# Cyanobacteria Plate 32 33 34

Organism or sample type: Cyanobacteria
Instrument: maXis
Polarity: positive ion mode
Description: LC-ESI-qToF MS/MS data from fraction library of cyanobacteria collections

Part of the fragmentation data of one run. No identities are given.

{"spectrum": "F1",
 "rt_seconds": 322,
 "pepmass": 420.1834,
 "ions": [[138.0371, 0.12], [152.0526, 0.19], [153.0246, 0.11], [166.0301, 0.15], [168.0474, 1.00], [178.0687, 0.16], [182.0623, 0.47], [184.0423, 0.29], [196.0417, 0.27], [208.0779, 0.15], [218.0631, 0.24], [236.0734, 0.41], [374.2146, 0.21], [420.1793, 0.12]]}

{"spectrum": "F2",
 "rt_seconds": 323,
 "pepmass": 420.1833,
 "ions": [[97.0089, 0.13], [152.0522, 0.25], [154.0679, 0.16], [166.0303, 0.19], [168.0475, 1.00], [178.0673, 0.23], [182.0626, 0.65], [184.0431, 0.28], [196.0428, 0.16], [208.0778, 0.17], [218.0634, 0.26], [236.0737, 0.34], [341.2081, 0.17], [374.2138, 0.15]]}

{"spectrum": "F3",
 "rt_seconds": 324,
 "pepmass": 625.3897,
 "ions": [[115.0543, 0.04], [168.0470, 0.14], [169.0518, 0.04], [222.0912, 0.04], [235.1308, 0.04], [331.9476, 0.04], [375.1786, 0.04], [402.2232, 0.04], [440.2067, 0.04], [477.9939, 0.04], [540.0074, 0.04], [622.0303, 0.20], [623.0262, 0.16], [625.3931, 1.00]]}

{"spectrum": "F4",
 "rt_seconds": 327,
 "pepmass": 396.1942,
 "ions": [[117.0707, 0.03], [119.0262, 0.03], [119.0847, 0.02], [138.0389, 0.03], [140.0528, 0.03], [145.1005, 0.05], [148.1121, 0.04], [152.0544, 0.05], [166.0698, 0.07], [267.2117, 0.03], [296.2941, 0.04], [362.1691, 0.03], [394.1970, 1.00], [396.1943, 0.41]]}

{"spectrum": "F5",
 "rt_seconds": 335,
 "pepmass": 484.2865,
 "ions": [[168.0481, 0.10], [174.0884, 0.67], [175.0909, 0.06], [254.1505, 0.09], [322.2168, 0.30], [323.2181, 0.09], [338.2087, 0.08], [353.2342, 0.23], [354.1552, 0.05], [354.2427, 0.05], [366.2385, 0.06], [415.2151, 0.58], [416.2198, 0.19], [484.2847, 1.00]]}

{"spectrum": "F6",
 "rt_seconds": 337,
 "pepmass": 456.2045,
 "ions": [[140.0509, 0.13], [152.0509, 0.22], [153.0591, 0.12], [156.0444, 0.14], [161.1345, 0.10], [168.0467, 1.00], [169.0527, 0.25], [170.0428, 0.12], [182.0616, 0.39], [208.0775, 0.21], [392.2254, 0.15], [408.2211, 0.16], [440.2512, 0.12], [441.2619, 0.12]]}

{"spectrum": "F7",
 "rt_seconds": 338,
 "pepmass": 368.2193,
 "ions": [[129.0674, 0.05], [178.0719, 0.05], [189.0756, 0.08], [193.1589, 0.05], [213.1221, 0.05], [221.1375, 0.07], [332.1667, 0.14], [345.2129, 0.16], [360.2299, 0.07], [368.2190, 1.00]]}

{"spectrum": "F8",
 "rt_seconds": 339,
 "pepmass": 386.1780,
 "ions": [[140.0534, 0.10], [152.0529, 0.11], [178.0686, 0.41], [179.0737, 0.09], [192.0856, 0.12], [270.0947, 0.13], [286.1271, 0.12], [338.1585, 0.22], [339.1557, 0.09], [356.1674, 0.21], [357.1746, 0.09], [370.1827, 1.00], [371.1851, 0.17], [386.1836, 0.15]]}

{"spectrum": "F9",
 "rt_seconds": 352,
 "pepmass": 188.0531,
 "ions": [[103.0527, 0.05], [115.0577, 0.05], [128.0636, 0.05], [130.0892, 0.05], [154.0657, 0.07], [173.0303, 0.21], [174.0330, 0.13], [186.0343, 0.08], [188.0533, 1.00]]}

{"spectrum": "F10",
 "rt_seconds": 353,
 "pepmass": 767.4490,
 "ions": [[140.0513, 0.10], [166.0683, 0.23], [180.0838, 0.14], [194.0989, 0.25], [263.1343, 0.56], [276.1399, 0.15], [344.2042, 0.31], [360.1978, 0.19], [373.2039, 0.14], [374.2148, 0.13], [375.2221, 1.00], [376.2273, 0.31], [385.2347, 0.33], [767.4480, 0.28]]}

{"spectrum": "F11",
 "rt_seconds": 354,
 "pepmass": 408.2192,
 "ions": [[138.0380, 0.25], [152.0512, 0.38], [153.0600, 0.50], [166.0681, 1.00], [168.0463, 0.60], [169.0550, 0.74], [178.0685, 0.28], [208.0789, 0.21], [222.0921, 0.38], [224.1089, 0.29], [280.1346, 0.73], [310.1079, 0.27], [406.2043, 0.23], [408.2171, 0.21]]}

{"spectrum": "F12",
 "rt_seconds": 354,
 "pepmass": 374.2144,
 "ions": [[107.0861, 0.44], [152.0532, 0.43], [153.0585, 0.44], [166.0651, 0.45], [178.0709, 0.60], [188.0507, 0.42], [194.1600, 0.41], [326.1950, 0.71], [342.1967, 0.45], [344.2019, 0.69], [356.2043, 0.57], [358.2197, 0.44], [372.2094, 0.49], [374.2132, 1.00]]}

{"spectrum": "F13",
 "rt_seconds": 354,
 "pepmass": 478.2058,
 "ions": [[107.0808, 0.10], [143.0846, 0.07], [145.0993, 0.09], [152.0497, 0.09], [166.0680, 0.07], [168.0472, 0.22], [169.0572, 0.09], [195.1896, 0.06], [196.1116, 0.09], [344.2642, 0.09], [345.2602, 0.12], [360.1942, 0.06], [476.3112, 0.06], [478.2061, 1.00]]}

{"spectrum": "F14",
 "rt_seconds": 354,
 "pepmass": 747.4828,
 "ions": [[107.0851, 0.03], [325.2144, 0.20], [326.2175, 0.03], [385.2376, 1.00], [386.2395, 0.36], [387.2409, 0.05]]}

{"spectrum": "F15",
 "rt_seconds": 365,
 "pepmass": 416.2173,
 "ions": [[152.0534, 0.15], [153.0593, 0.31], [166.0675, 0.41], [168.0473, 1.00], [169.0531, 0.24], [178.0676, 0.16], [180.0836, 0.13], [195.1060, 0.24], [224.1080, 0.15], [226.0892, 0.13], [238.0857, 0.12], [278.1189, 0.12], [280.1361, 0.27], [296.1322, 0.19]]}

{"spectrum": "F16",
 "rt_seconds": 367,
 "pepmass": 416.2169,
 "ions": [[131.0847, 0.10], [140.0511, 0.09], [152.0547, 0.19], [153.0593, 0.19], [166.0677, 0.48], [167.0727, 0.14], [168.0468, 1.00], [169.0535, 0.24], [180.0833, 0.10], [224.1096, 0.09], [262.1204, 0.09], [280.1369, 0.18], [296.1318, 0.23], [326.1059, 0.10]]}

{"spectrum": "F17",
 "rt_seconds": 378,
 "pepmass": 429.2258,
 "ions": [[152.0532, 0.14], [153.0590, 0.21], [166.0686, 0.12], [168.0472, 0.29], [169.0545, 0.18], [178.0702, 0.11], [180.0831, 0.11], [194.0623, 0.11], [212.0828, 0.09], [224.1116, 0.09], [238.0903, 0.12], [245.1498, 0.10], [310.1104, 0.10], [429.2262, 1.00]]}

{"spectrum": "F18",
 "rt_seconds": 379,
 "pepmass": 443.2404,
 "ions": [[117.0652, 0.08], [134.0582, 0.07], [152.0533, 0.10], [153.0585, 0.15], [157.1048, 0.10], [165.0462, 0.09], [166.0681, 0.10], [168.0474, 0.53], [169.0532, 0.18], [178.0685, 0.07], [238.0938, 0.11], [296.1058, 0.08], [441.3313, 0.08], [443.2400, 1.00]]}

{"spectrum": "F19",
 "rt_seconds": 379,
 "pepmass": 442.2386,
 "ions": [[134.0584, 0.01], [140.0531, 0.02], [150.0366, 0.01], [152.0532, 0.04], [153.0608, 0.03], [168.0475, 0.14], [169.0520, 0.03], [170.0434, 0.02], [181.0553, 0.01], [182.0592, 0.01], [198.0552, 0.03], [208.0796, 0.02], [440.2117, 0.01], [442.2386, 1.00]]}

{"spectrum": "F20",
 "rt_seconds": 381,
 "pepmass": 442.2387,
 "ions": [[151.1088, 0.02], [152.0507, 0.02], [153.0218, 0.02], [153.0574, 0.07], [154.0679, 0.02], [159.1143, 0.02], [168.0480, 0.17], [169.0523, 0.04], [182.0649, 0.02], [193.0916, 0.02], [208.0790, 0.03], [226.0904, 0.03], [360.1959, 0.02], [442.2386, 1.00]]}

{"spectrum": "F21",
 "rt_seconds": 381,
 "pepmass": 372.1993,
 "ions": [[97.0134, 0.10], [144.0786, 0.08], [152.0534, 0.10], [162.0349, 0.09], [178.0671, 0.53], [179.0758, 0.10], [190.0679, 0.16], [204.0823, 0.09], [205.0893, 0.09], [272.1458, 0.28], [324.1764, 0.22], [356.2029, 1.00], [357.2057, 0.19], [372.1995, 0.59]]}

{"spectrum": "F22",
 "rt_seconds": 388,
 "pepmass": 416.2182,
 "ions": [[138.0370, 0.12], [140.0523, 0.12], [152.0528, 0.22], [153.0609, 0.26], [166.0685, 0.93], [168.0478, 0.74], [169.0550, 1.00], [180.0842, 0.13], [195.1076, 0.14], [198.0584, 0.17], [224.1092, 0.36], [250.1261, 0.12], [296.1319, 0.32], [310.1115, 0.39]]}

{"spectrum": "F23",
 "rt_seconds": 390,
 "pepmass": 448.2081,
 "ions": [[107.0836, 0.06], [152.0534, 0.08], [166.0681, 0.06], [168.0477, 1.00], [169.0525, 0.21], [170.0429, 0.08], [178.0659, 0.10], [180.0486, 0.06], [180.0850, 0.06], [196.0806, 0.08], [208.0788, 0.08], [226.0891, 0.09], [310.1107, 0.07], [448.2059, 0.06]]}

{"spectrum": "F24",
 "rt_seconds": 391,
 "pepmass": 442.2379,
 "ions": [[138.0351, 0.08], [152.0526, 0.19], [153.0594, 0.21], [168.0485, 0.87], [169.0536, 0.43], [178.0678, 0.09], [182.0658, 0.13], [198.0584, 0.10], [208.0795, 0.12], [210.0924, 0.08], [220.0770, 0.09], [238.0864, 0.10], [310.1141, 0.12], [442.2388, 1.00]]}

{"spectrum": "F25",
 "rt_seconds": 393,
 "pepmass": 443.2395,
 "ions": [[143.0884, 0.10], [152.0510, 0.26], [153.0591, 0.10], [166.0634, 0.19], [168.0473, 1.00], [169.0535, 0.21], [180.0496, 0.11], [195.0688, 0.11], [196.0473, 0.10], [209.0823, 0.10], [310.1110, 0.13], [353.2055, 0.14], [441.2188, 0.10], [443.2425, 0.41]]}

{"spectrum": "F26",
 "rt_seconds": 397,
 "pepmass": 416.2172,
 "ions": [[152.0523, 0.20], [153.0612, 0.27], [166.0680, 0.69], [168.0470, 0.68], [169.0550, 1.00], [198.0563, 0.15], [220.0782, 0.11], [224.1098, 0.56], [238.0878, 0.14], [250.1248, 0.26], [278.1177, 0.15], [296.1307, 0.29], [310.1094, 0.31], [416.2130, 0.18]]}

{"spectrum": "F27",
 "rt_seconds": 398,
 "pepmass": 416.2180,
 "ions": [[138.0356, 0.16], [152.0527, 0.21], [153.0600, 0.25], [166.0679, 0.69], [168.0465, 0.87], [169.0549, 1.00], [180.0835, 0.11], [224.1096, 0.67], [225.1118, 0.14], [250.1255, 0.38], [278.1220, 0.15], [296.1302, 0.30], [310.1093, 0.22], [416.2152, 0.14]]}

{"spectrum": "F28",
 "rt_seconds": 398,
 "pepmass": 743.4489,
 "ions": [[166.0680, 0.14], [168.0460, 0.09], [224.1098, 0.12], [250.1221, 0.07], [296.1286, 0.09], [323.1964, 0.22], [324.1995, 0.09], [374.2039, 0.07], [383.2180, 1.00], [384.2223, 0.20], [385.2283, 0.10], [392.2241, 0.09], [410.2326, 0.07], [743.4402, 0.10]]}

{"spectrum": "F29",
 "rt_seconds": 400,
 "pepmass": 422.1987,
 "ions": [[125.9985, 0.05], [152.0507, 0.05], [153.0230, 0.05], [153.0599, 0.08], [166.0682, 0.33], [168.0476, 1.00], [169.0514, 0.10], [170.0475, 0.05], [180.0832, 0.05], [214.0534, 0.06], [224.1108, 0.21], [250.1259, 0.17], [296.1290, 0.16], [326.1038, 0.09]]}

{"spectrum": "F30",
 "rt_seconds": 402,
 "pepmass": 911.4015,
 "ions": [[143.0901, 0.08], [149.0578, 0.08], [157.1035, 0.08], [168.0469, 1.00], [169.0516, 0.11], [184.0376, 0.08], [189.1216, 0.07], [196.0811, 0.12], [210.0957, 0.10], [293.1406, 0.07], [326.1014, 0.08], [392.2177, 0.07], [456.2106, 0.07], [911.3960, 0.17]]}

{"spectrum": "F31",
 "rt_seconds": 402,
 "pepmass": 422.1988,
 "ions": [[140.0505, 0.07], [152.0512, 0.06], [153.0598, 0.13], [166.0685, 0.27], [167.0715, 0.07], [168.0473, 1.00], [169.0517, 0.09], [178.0681, 0.07], [224.1099, 0.17], [250.1247, 0.18], [296.1310, 0.21], [326.1054, 0.08], [343.2242, 0.06], [374.2133, 0.06]]}

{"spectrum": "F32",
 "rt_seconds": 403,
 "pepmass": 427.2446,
 "ions": [[138.0369, 0.12], [152.0524, 0.13], [153.0582, 0.19], [166.0664, 0.23], [168.0468, 1.00], [169.0510, 0.20], [170.0435, 0.25], [178.0673, 0.08], [184.0412, 0.11], [224.1104, 0.11], [250.1201, 0.11], [296.1299, 0.14], [324.3275, 0.11], [427.2464, 0.18]]}

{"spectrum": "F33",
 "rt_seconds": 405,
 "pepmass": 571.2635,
 "ions": [[130.8900, 0.07], [137.0591, 0.07], [145.1007, 0.07], [168.0494, 0.07], [186.1011, 0.07], [228.0122, 0.08], [254.1041, 0.08], [268.1768, 0.07], [366.2412, 0.17], [374.2101, 0.07], [489.2152, 0.07], [490.2066, 0.07], [569.3820, 0.12], [571.2614, 1.00]]}

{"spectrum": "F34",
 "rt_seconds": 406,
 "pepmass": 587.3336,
 "ions": [[127.0210, 0.12], [131.0845, 0.10], [143.0839, 0.12], [145.1000, 0.09], [152.0521, 0.17], [153.0572, 0.10], [161.0081, 0.15], [166.0679, 0.13], [168.0472, 0.22], [168.0855, 0.12], [210.0950, 0.35], [488.2634, 0.10], [585.3762, 0.17], [587.3328, 1.00]]}

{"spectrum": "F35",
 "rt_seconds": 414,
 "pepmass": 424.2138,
 "ions": [[151.0423, 0.08], [153.0623, 0.18], [166.0694, 0.22], [168.0477, 1.00], [169.0534, 0.21], [178.0694, 0.08], [180.0824, 0.08], [222.0921, 0.08], [224.1082, 0.23], [250.1270, 0.11], [284.2050, 0.08], [296.1305, 0.20], [326.1029, 0.09], [424.2180, 0.07]]}

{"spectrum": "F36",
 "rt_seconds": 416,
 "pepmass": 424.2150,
 "ions": [[140.0514, 0.06], [152.0536, 0.12], [153.0611, 0.13], [166.0678, 0.24], [168.0471, 1.00], [169.0522, 0.24], [181.0887, 0.07], [182.0600, 0.07], [224.1098, 0.13], [250.1267, 0.08], [296.1333, 0.27], [297.1331, 0.07], [326.1014, 0.11], [424.2117, 0.09]]}

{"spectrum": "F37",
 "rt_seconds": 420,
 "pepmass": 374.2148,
 "ions": [[97.0103, 0.06], [149.0278, 0.03], [152.0521, 0.20], [164.0509, 0.05], [178.0677, 0.30], [179.0736, 0.11], [192.0831, 0.04], [218.0991, 0.19], [219.1028, 0.05], [232.1148, 0.04], [234.1313, 0.05], [342.1873, 0.24], [343.1893, 0.05], [374.2146, 1.00]]}

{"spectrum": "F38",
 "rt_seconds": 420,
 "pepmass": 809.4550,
 "ions": [[166.0662, 0.16], [168.0467, 0.24], [170.0449, 0.09], [224.1129, 0.09], [278.1222, 0.10], [360.2064, 0.09], [376.2209, 0.09], [390.2075, 0.13], [392.2239, 0.08], [416.2168, 0.09], [432.1937, 0.15], [466.1996, 0.10], [806.4537, 0.09], [809.4540, 1.00]]}

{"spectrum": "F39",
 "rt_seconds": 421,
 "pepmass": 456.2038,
 "ions": [[125.9993, 0.03], [152.0505, 0.05], [153.0629, 0.03], [168.0475, 1.00], [169.0511, 0.15], [170.0413, 0.04], [171.0475, 0.03], [180.0456, 0.04], [184.0400, 0.04], [210.0904, 0.03], [214.0527, 0.04], [314.1033, 0.03], [360.1111, 0.08], [456.2065, 0.03]]}

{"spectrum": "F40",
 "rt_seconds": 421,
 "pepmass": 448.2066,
 "ions": [[152.0536, 0.08], [166.0655, 0.07], [168.0473, 1.00], [169.0530, 0.35], [170.0445, 0.07], [180.0464, 0.08], [181.0509, 0.07], [198.0556, 0.08], [208.0817, 0.07], [220.0788, 0.06], [310.1120, 0.07], [344.1156, 0.07], [360.1133, 0.11], [369.1226, 0.06]]}

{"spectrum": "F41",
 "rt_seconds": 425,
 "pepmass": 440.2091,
 "ions": [[109.0667, 0.12], [152.0515, 0.19], [153.0596, 0.17], [166.0688, 0.20], [168.0473, 1.00], [169.0532, 0.33], [180.0464, 0.10], [208.0789, 0.12], [210.0941, 0.10], [218.0592, 0.09], [220.0792, 0.09], [238.0866, 0.10], [310.1094, 0.09], [326.1041, 0.14]]}

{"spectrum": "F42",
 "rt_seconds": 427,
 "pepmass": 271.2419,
 "ions": [[103.0554, 0.08], [105.0719, 0.15], [131.0846, 0.07], [147.1161, 0.06], [169.0936, 0.05], [177.1672, 0.08], [180.0815, 0.69], [181.0886, 0.33], [182.0950, 0.13], [194.0969, 0.14], [196.1109, 1.00], [201.1627, 0.07], [215.1778, 0.09], [271.2426, 0.15]]}

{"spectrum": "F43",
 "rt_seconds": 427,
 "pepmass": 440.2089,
 "ions": [[140.0522, 0.06], [145.1026, 0.06], [153.0604, 0.12], [166.0690, 0.10], [168.0467, 1.00], [169.0523, 0.20], [180.0811, 0.07], [182.0638, 0.12], [184.0393, 0.07], [210.0924, 0.12], [222.0956, 0.07], [224.1086, 0.08], [238.0932, 0.07], [294.1197, 0.10]]}

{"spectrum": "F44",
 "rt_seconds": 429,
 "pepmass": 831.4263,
 "ions": [[166.0671, 0.19], [168.0476, 0.36], [181.0909, 0.17], [208.0788, 0.14], [224.1107, 0.23], [250.1256, 0.19], [296.1277, 0.15], [390.2159, 0.18], [408.2192, 0.18], [425.2125, 1.00], [426.2170, 0.55], [427.2431, 0.12], [829.5092, 0.12], [831.4256, 0.13]]}

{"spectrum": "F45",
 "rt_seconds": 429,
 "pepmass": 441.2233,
 "ions": [[135.1181, 0.10], [149.0955, 0.10], [152.0521, 0.09], [153.0598, 0.08], [166.0655, 0.08], [168.0473, 0.69], [169.0513, 0.14], [170.0396, 0.09], [198.0639, 0.09], [208.0782, 0.08], [210.0918, 0.11], [224.1082, 0.08], [381.2026, 0.14], [441.2241, 1.00]]}

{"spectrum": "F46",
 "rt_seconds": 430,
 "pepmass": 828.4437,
 "ions": [[166.0677, 0.02], [224.1120, 0.03], [365.1931, 0.11], [425.2152, 1.00], [426.2177, 0.21], [427.2205, 0.06]]}

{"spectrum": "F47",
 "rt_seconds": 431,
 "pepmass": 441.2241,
 "ions": [[97.0110, 0.11], [152.0548, 0.14], [153.0603, 0.11], [168.0475, 1.00], [169.0550, 0.18], [170.0491, 0.10], [182.0643, 0.23], [184.0420, 0.20], [209.0871, 0.09], [241.1194, 0.10], [321.1776, 0.14], [326.1111, 0.11], [381.2041, 0.15], [441.2242, 0.91]]}

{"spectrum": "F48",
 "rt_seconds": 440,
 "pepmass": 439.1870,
 "ions": [[151.0426, 0.09], [152.0530, 0.12], [153.0609, 0.08], [161.1345, 0.07], [168.0468, 1.00], [169.0531, 0.14], [178.0689, 0.08], [208.0777, 0.09], [210.0937, 0.10], [226.0887, 0.07], [294.1182, 0.10], [310.1078, 0.06], [328.1194, 0.08], [439.1856, 0.31]]}

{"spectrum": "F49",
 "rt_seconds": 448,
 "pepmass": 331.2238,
 "ions": [[117.0666, 0.07], [129.0646, 0.05], [131.0832, 0.09], [145.1024, 0.08], [152.0504, 0.06], [153.0597, 0.06], [171.1111, 0.05], [173.1302, 0.06], [192.0813, 0.05], [201.1600, 0.05], [300.1450, 0.05], [301.1967, 0.06], [329.2019, 0.05], [331.2233, 1.00]]}

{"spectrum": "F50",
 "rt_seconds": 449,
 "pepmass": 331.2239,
 "ions": [[121.0976, 0.06], [129.0701, 0.06], [133.0987, 0.07], [145.1019, 0.08], [149.0198, 0.05], [152.0501, 0.07], [159.1179, 0.07], [161.1352, 0.06], [164.0539, 0.05], [169.1008, 0.07], [171.1146, 0.06], [237.2245, 0.07], [300.1375, 0.14], [331.2228, 1.00]]}

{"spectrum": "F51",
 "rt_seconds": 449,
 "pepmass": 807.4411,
 "ions": [[107.0801, 0.08], [120.0790, 0.08], [161.1348, 0.08], [166.0704, 0.09], [168.0464, 0.18], [195.1084, 0.08], [222.0935, 0.09], [224.1129, 0.08], [398.2264, 0.18], [417.2235, 0.11], [432.2138, 0.10], [771.4371, 0.08], [805.4273, 0.17], [807.4406, 1.00]]}

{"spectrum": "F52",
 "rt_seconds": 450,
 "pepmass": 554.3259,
 "ions": [[150.1043, 0.07], [151.1073, 0.03], [161.0964, 0.05], [166.0698, 0.03], [168.0468, 0.05], [170.0430, 0.04], [174.0908, 0.06], [178.0631, 0.03], [193.1218, 0.04], [216.1492, 0.04], [250.1195, 0.03], [310.1075, 0.04], [366.2387, 0.05], [554.3273, 1.00]]}

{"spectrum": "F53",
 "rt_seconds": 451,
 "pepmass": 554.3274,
 "ions": [[149.0934, 0.04], [150.1010, 0.02], [165.1278, 0.04], [168.0464, 0.02], [174.0869, 0.03], [181.0994, 0.03], [188.1033, 0.02], [192.0759, 0.03], [197.1317, 0.03], [280.1374, 0.03], [344.2644, 0.03], [366.2437, 0.04], [423.2811, 0.03], [554.3275, 1.00]]}

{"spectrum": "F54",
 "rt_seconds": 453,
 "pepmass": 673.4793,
 "ions": [[145.0990, 0.07], [166.0669, 0.06], [168.0457, 0.07], [199.1477, 0.06], [269.2226, 0.08], [277.2165, 0.06], [287.2341, 0.07], [309.2183, 0.45], [310.2232, 0.19], [329.2085, 0.09], [331.2247, 0.67], [369.2396, 1.00], [370.2444, 0.23], [371.2469, 0.06]]}

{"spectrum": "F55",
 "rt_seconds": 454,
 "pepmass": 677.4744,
 "ions": [[93.0695, 0.05], [133.0987, 0.07], [153.0641, 0.06], [166.0705, 0.07], [168.0480, 0.11], [194.0974, 0.05], [296.1328, 0.08], [309.2192, 0.24], [331.2234, 1.00], [331.2845, 0.07], [332.2269, 0.16], [333.2243, 0.06], [369.2393, 0.50], [370.2456, 0.12]]}

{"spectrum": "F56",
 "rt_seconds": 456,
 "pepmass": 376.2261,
 "ions": [[142.1526, 0.02], [224.0404, 0.78], [225.0444, 0.13], [226.0383, 0.06], [239.0632, 0.03], [251.0595, 0.02], [257.0204, 0.35], [258.0225, 0.06], [259.0177, 0.05], [260.0163, 0.02], [342.1864, 0.04], [374.0776, 1.00], [374.2131, 0.06]]}

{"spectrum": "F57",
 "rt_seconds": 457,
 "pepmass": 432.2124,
 "ions": [[165.0567, 0.11], [166.0694, 0.10], [168.0470, 1.00], [169.0535, 0.19], [170.0429, 0.08], [178.0683, 0.14], [179.0740, 0.19], [180.0778, 0.09], [182.0628, 0.12], [222.0941, 0.16], [238.0890, 0.08], [248.1119, 0.10], [294.1205, 0.24], [415.2071, 0.08]]}

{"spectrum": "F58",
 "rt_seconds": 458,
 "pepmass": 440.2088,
 "ions": [[151.0448, 0.08], [152.0535, 0.09], [153.0606, 0.09], [168.0473, 1.00], [169.0511, 0.15], [178.0673, 0.11], [179.0770, 0.07], [182.0649, 0.15], [210.0950, 0.07], [222.0941, 0.09], [238.0884, 0.09], [294.1140, 0.13], [326.1022, 0.08], [328.1181, 0.07]]}

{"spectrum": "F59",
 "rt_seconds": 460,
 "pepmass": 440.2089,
 "ions": [[152.0515, 0.11], [166.0434, 0.09], [166.0661, 0.09], [168.0472, 1.00], [169.0502, 0.31], [179.0741, 0.12], [182.0625, 0.29], [194.0622, 0.20], [208.0804, 0.13], [222.0958, 0.09], [238.0882, 0.10], [248.1111, 0.12], [256.0958, 0.13], [294.1124, 0.19]]}

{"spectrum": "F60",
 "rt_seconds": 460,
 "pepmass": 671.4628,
 "ions": [[119.0865, 0.08], [145.0972, 0.09], [166.0675, 0.14], [168.0452, 0.15], [221.1167, 0.08], [233.1168, 0.12], [287.2351, 0.10], [309.2196, 0.49], [310.2204, 0.17], [367.2201, 0.16], [369.2384, 1.00], [370.2411, 0.37], [372.2012, 0.09], [669.4280, 0.15]]}

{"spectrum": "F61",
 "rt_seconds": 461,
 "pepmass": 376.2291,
 "ions": [[105.0711, 0.06], [142.0769, 0.05], [194.0971, 0.06], [224.0401, 0.51], [225.0432, 0.16], [251.0575, 0.06], [256.1086, 0.06], [257.0200, 0.31], [324.1761, 0.07], [342.1833, 0.05], [343.1869, 0.06], [374.0775, 1.00], [374.2129, 0.17], [376.2289, 0.10]]}

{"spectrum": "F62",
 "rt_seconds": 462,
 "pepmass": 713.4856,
 "ions": [[116.0517, 0.03], [156.1367, 0.05], [165.1271, 0.02], [172.1158, 0.07], [195.1112, 0.03], [224.1089, 0.03], [280.1390, 0.03], [309.2193, 0.09], [367.2385, 1.00], [368.2411, 0.17], [369.2386, 0.20], [376.2322, 0.03], [392.2267, 0.03], [711.4836, 0.02]]}

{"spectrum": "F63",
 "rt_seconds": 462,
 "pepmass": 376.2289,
 "ions": [[192.0806, 0.18], [204.0844, 0.11], [216.0851, 0.09], [224.0397, 0.45], [225.0431, 0.20], [226.0374, 0.11], [257.0204, 0.27], [258.0211, 0.11], [259.0184, 0.10], [324.1761, 0.09], [342.1816, 0.09], [358.2274, 0.09], [374.0788, 1.00], [374.2187, 0.24]]}

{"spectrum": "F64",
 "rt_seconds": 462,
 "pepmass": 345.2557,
 "ions": [[100.0776, 0.05], [135.0805, 0.06], [149.0944, 0.07], [156.1386, 1.00], [157.1424, 0.13], [171.1180, 0.05], [187.1467, 0.12], [196.1159, 0.07], [303.2315, 0.07], [343.2208, 0.21]]}

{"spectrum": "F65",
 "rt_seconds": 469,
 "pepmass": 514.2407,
 "ions": [[95.0838, 0.06], [119.0849, 0.06], [152.0549, 0.08], [167.0765, 0.04], [168.0453, 0.10], [197.0840, 0.06], [201.1231, 0.06], [220.2165, 0.06], [367.2366, 0.06], [413.2737, 0.05], [433.2036, 0.04], [481.3294, 0.05], [482.3431, 0.06], [514.2419, 1.00]]}

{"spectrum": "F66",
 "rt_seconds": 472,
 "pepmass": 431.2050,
 "ions": [[152.0524, 0.16], [153.0582, 0.14], [154.0668, 0.06], [166.0662, 0.07], [168.0472, 1.00], [169.0529, 0.16], [180.0834, 0.07], [194.0966, 0.07], [208.0809, 0.07], [209.0874, 0.08], [220.0776, 0.07], [224.1079, 0.06], [248.1073, 0.06], [310.1088, 0.10]]}

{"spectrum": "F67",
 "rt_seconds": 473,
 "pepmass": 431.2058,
 "ions": [[152.0527, 0.14], [154.0644, 0.07], [168.0474, 1.00], [169.0516, 0.14], [178.0686, 0.07], [180.0483, 0.11], [181.0546, 0.07], [190.0677, 0.09], [193.0925, 0.07], [208.0760, 0.07], [209.0849, 0.12], [294.1174, 0.10], [310.1104, 0.11], [326.1029, 0.12]]}

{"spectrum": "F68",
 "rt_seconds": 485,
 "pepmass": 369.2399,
 "ions": [[133.0977, 0.05], [153.1295, 0.04], [178.0731, 0.06], [309.2182, 0.09], [310.2154, 0.04], [327.2301, 1.00], [328.2334, 0.27], [340.1738, 0.04], [345.2385, 0.28], [346.2411, 0.06], [367.1629, 0.04], [367.2307, 0.09], [369.2400, 0.55]]}

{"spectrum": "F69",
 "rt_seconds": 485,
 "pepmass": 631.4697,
 "ions": [[107.0891, 0.03], [131.0846, 0.03], [152.0524, 0.03], [166.0676, 0.03], [168.0471, 0.10], [180.0845, 0.03], [306.2484, 0.03], [325.2167, 0.03], [327.2296, 1.00], [328.2340, 0.19], [329.2361, 0.03], [345.2379, 0.18], [346.2401, 0.07], [631.4669, 0.09]]}

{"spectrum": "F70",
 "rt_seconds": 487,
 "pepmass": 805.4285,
 "ions": [[123.0821, 0.11], [138.1335, 0.08], [166.0672, 0.08], [168.0472, 0.17], [170.0564, 0.09], [296.1312, 0.08], [376.2374, 0.08], [390.2074, 0.09], [392.2201, 0.08], [396.2111, 0.16], [432.2007, 0.12], [463.1725, 0.14], [802.4472, 0.08], [805.4247, 1.00]]}

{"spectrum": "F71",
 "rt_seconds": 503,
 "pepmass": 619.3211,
 "ions": [[137.0420, 0.22], [153.0616, 0.19], [166.0668, 0.50], [168.0480, 0.41], [224.1118, 0.26], [234.0880, 0.19], [250.1236, 0.21], [266.0974, 0.20], [279.1274, 0.26], [398.2325, 0.26], [540.0024, 0.48], [558.0220, 0.20], [617.3909, 0.35], [619.3215, 1.00]]}

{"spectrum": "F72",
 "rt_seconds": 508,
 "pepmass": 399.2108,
 "ions": [[105.0691, 0.04], [133.0923, 0.03], [138.0375, 0.03], [153.0596, 0.13], [166.0687, 0.09], [173.1353, 0.03], [180.0448, 0.03], [224.1103, 0.03], [243.0779, 0.04], [250.1272, 0.03], [254.0921, 0.03], [296.1307, 0.05], [296.2936, 0.06], [399.2104, 1.00]]}

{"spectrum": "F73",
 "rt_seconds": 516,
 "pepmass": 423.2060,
 "ions": [[151.0453, 0.14], [152.0534, 0.05], [153.0225, 0.08], [153.0598, 0.10], [168.0472, 1.00], [169.0489, 0.09], [170.0435, 0.05], [178.0669, 0.11], [179.0737, 0.07], [192.0837, 0.08], [222.0947, 0.11], [248.1089, 0.10], [294.1167, 0.14], [326.1025, 0.06]]}

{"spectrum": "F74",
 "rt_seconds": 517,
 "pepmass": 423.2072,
 "ions": [[118.0641, 0.05], [151.0432, 0.08], [166.0658, 0.05], [168.0470, 1.00], [169.0487, 0.14], [170.0424, 0.06], [178.0688, 0.12], [182.0635, 0.06], [193.0906, 0.05], [222.0949, 0.10], [236.0720, 0.05], [248.1093, 0.16], [294.1149, 0.12], [326.1040, 0.07]]}

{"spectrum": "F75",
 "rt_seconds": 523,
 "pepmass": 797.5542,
 "ions": [[119.0850, 0.20], [168.0487, 0.18], [177.0875, 0.30], [217.1228, 0.20], [233.1183, 0.16], [245.1525, 0.27], [261.1382, 0.17], [313.2129, 0.27], [345.2023, 0.32], [395.2542, 0.20], [409.2554, 0.20], [413.2668, 0.35], [795.5306, 0.37], [797.5553, 1.00]]}

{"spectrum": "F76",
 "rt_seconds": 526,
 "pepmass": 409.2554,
 "ions": [[120.0798, 0.08], [138.0382, 0.08], [151.0454, 0.08], [152.0530, 0.13], [153.0610, 0.13], [164.0522, 0.10], [166.0685, 0.21], [168.0472, 0.30], [169.0518, 0.21], [178.0660, 0.17], [187.0995, 0.07], [250.1229, 0.13], [296.1292, 0.08], [409.2555, 1.00]]}

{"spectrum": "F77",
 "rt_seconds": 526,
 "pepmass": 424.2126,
 "ions": [[107.0457, 0.07], [126.0007, 0.11], [151.0455, 0.15], [153.0602, 0.10], [166.0693, 0.13], [168.0473, 1.00], [169.0513, 0.19], [178.0664, 0.18], [179.0732, 0.08], [182.0628, 0.14], [222.0923, 0.13], [248.1113, 0.24], [249.1113, 0.09], [294.1121, 0.09]]}

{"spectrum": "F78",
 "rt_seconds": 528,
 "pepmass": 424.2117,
 "ions": [[118.0643, 0.09], [152.0526, 0.12], [153.0591, 0.11], [168.0480, 1.00], [169.0526, 0.19], [170.0405, 0.09], [178.0696, 0.17], [178.0995, 0.08], [182.0618, 0.08], [208.0754, 0.09], [222.0894, 0.15], [237.0768, 0.09], [248.1110, 0.28], [294.1141, 0.12]]}

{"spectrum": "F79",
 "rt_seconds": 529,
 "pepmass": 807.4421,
 "ions": [[202.1196, 0.08], [219.0973, 0.08], [287.1630, 0.09], [290.1172, 0.04], [318.1139, 0.08], [366.2403, 0.16], [368.2025, 0.09], [380.2214, 0.05], [398.2279, 0.23], [399.2317, 0.04], [432.2038, 0.05], [464.1898, 0.13], [789.4289, 0.04], [807.4425, 1.00]]}

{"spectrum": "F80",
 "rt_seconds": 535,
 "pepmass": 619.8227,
 "ions": [[166.0680, 1.00], [168.0480, 0.61], [194.0955, 0.38], [224.1094, 0.86], [235.1152, 0.41], [236.0696, 0.57], [250.1230, 0.72], [294.1151, 0.41], [296.1323, 0.41], [313.2734, 0.38], [376.2349, 0.37], [392.2237, 0.57], [540.0040, 0.42], [617.4078, 0.38]]}

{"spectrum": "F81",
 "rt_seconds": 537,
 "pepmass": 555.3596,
 "ions": [[131.0857, 0.08], [150.0931, 0.09], [166.0667, 0.11], [168.0475, 0.09], [169.0493, 0.10], [170.0589, 0.08], [174.0890, 0.16], [194.1167, 0.05], [218.0622, 0.07], [220.0740, 0.06], [302.2090, 0.08], [427.3302, 0.07], [553.3868, 0.09], [555.3589, 1.00]]}

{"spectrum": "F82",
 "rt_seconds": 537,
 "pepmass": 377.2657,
 "ions": [[105.0675, 0.14], [274.1548, 0.05], [298.1553, 0.07], [300.1770, 0.07], [317.2429, 0.05], [377.2657, 1.00]]}

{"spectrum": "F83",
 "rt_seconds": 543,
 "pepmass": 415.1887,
 "ions": [[116.0521, 0.18], [138.0374, 0.04], [150.0353, 0.05], [151.0431, 0.04], [152.0531, 0.04], [153.0239, 0.03], [160.1085, 0.04], [166.0684, 0.05], [168.0471, 0.24], [169.0522, 0.05], [172.1147, 0.25], [178.0685, 0.08], [224.1091, 0.04], [415.1880, 1.00]]}

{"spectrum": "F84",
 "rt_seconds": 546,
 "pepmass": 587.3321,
 "ions": [[133.0981, 0.03], [166.0679, 0.03], [168.0478, 0.04], [174.0909, 0.05], [220.0764, 0.15], [221.0780, 0.03], [244.0835, 0.04], [254.1451, 0.03], [268.1683, 0.04], [366.2402, 0.23], [367.2427, 0.07], [398.2147, 0.03], [400.2119, 0.04], [587.3314, 1.00]]}

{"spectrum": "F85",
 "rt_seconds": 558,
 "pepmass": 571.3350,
 "ions": [[116.0594, 0.09], [117.0737, 0.06], [144.1153, 0.05], [168.0477, 0.13], [224.1083, 0.09], [244.0763, 0.05], [248.1114, 0.06], [296.1297, 0.06], [344.2523, 0.09], [366.2400, 0.09], [376.2317, 0.05], [569.4078, 0.06], [571.3342, 1.00]]}

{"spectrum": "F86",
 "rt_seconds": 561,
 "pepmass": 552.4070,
 "ions": [[140.0517, 0.11], [153.0602, 0.09], [166.0674, 1.00], [167.0699, 0.14], [168.0447, 0.09], [169.0641, 0.09], [180.0822, 0.09], [195.1077, 0.23], [196.1079, 0.10], [224.1105, 0.20], [240.1047, 0.16], [242.1152, 0.15], [427.3582, 0.11], [552.4100, 0.10]]}

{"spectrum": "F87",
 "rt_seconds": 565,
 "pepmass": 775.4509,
 "ions": [[105.0681, 0.06], [123.1183, 0.05], [153.0631, 0.06], [168.0484, 0.07], [174.0873, 0.06], [203.1015, 0.06], [313.1748, 0.05], [366.2392, 0.05], [368.1963, 0.14], [369.2164, 0.05], [398.2245, 0.06], [408.2235, 0.05], [432.1977, 0.09], [775.4482, 1.00]]}

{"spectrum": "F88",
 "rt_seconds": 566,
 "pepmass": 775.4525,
 "ions": [[174.0894, 0.04], [300.1388, 0.03], [322.2155, 0.02], [336.2298, 0.02], [352.2232, 0.02], [366.2395, 0.11], [367.2423, 0.03], [368.2023, 0.07], [368.2469, 0.02], [384.1926, 0.02], [400.2273, 0.02], [432.1989, 0.14], [433.2046, 0.03], [775.4524, 1.00]]}

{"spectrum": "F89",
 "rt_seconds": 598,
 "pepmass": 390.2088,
 "ions": [[149.0229, 1.00], [150.0261, 0.11], [166.0667, 0.04], [167.0356, 0.05], [224.1072, 0.03], [230.1517, 0.03], [279.1538, 0.02], [388.2349, 0.03], [390.2109, 0.03]]}

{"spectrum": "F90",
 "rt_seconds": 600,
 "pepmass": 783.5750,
 "ions": [[166.0669, 0.04], [168.0477, 0.05], [224.1088, 0.03], [257.1241, 0.03], [301.1398, 0.13], [376.2286, 0.03], [393.2976, 1.00], [394.3009, 0.22], [395.3013, 0.05], [397.3046, 0.03], [413.2652, 0.48], [414.2684, 0.11], [415.2656, 0.05], [781.5356, 0.04]]}

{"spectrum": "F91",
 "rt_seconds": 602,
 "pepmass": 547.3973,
 "ions": [[124.0867, 0.04], [149.0934, 0.06], [165.0530, 0.11], [166.0595, 0.21], [193.0881, 0.04], [193.1173, 0.12], [219.0982, 0.07], [224.1095, 0.05], [279.1191, 0.12], [282.1043, 0.09], [305.1322, 0.11], [306.1393, 0.06], [413.2596, 0.05], [547.3969, 1.00]]}
